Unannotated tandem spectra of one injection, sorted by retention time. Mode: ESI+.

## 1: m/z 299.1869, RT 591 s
175.105 <100>
283.179 <93>

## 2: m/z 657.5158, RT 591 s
148.942 <38>
175.136 <52>
233.170 <41>
249.199 <37>
261.136 <36>
264.251 <32>
282.275 <56>
283.248 <97>
286.205 <50>
309.274 <61>
319.221 <47>
336.208 <40>
365.137 <100>
377.254 <64>
387.133 <37>
445.236 <32>
493.812 <53>
504.350 <32>
517.376 <39>
530.360 <67>
561.299 <41>
569.224 <33>
622.466 <36>
638.607 <42>
641.517 <32>
655.382 <43>
655.503 <96>
655.538 <60>

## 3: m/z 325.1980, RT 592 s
158.913 <6>
158.966 <19>
192.857 <8>
209.991 <2>
213.053 <5>
269.124 <5>
323.183 <8>
325.198 <100>

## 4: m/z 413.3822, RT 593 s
95.068 <10>
97.044 <9>
97.063 <16>
109.066 <27>
162.915 <5>
171.121 <2>
231.180 <6>
233.162 <4>
236.976 <2>
241.197 <10>
411.359 <6>
413.378 <100>

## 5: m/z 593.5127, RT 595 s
161.120 <11>
176.148 <7>
210.163 <6>
218.907 <11>
227.161 <7>
241.148 <6>
249.097 <11>
251.123 <11>
263.228 <8>
264.251 <11>
279.160 <7>
283.155 <7>
302.160 <6>
319.019 <4>
353.147 <6>
354.902 <6>
364.927 <8>
397.305 <6>
506.346 <4>
586.934 <3>
591.502 <11>
591.535 <9>
591.880 <3>
593.508 <100>

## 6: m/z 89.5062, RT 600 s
77.996 <21>
82.994 <19>
86.903 <5>
87.004 <100>

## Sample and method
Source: Homo sapiens
Instrument: maXis
Study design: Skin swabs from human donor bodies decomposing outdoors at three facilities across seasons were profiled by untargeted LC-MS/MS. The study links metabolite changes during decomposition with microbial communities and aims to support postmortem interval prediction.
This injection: treatment: decomposition of donor body outdoors; method: reverse phase C18, positive ESI, maXis II; material: skin swab; clinical group: deceased; extract: 80% methanol
Title: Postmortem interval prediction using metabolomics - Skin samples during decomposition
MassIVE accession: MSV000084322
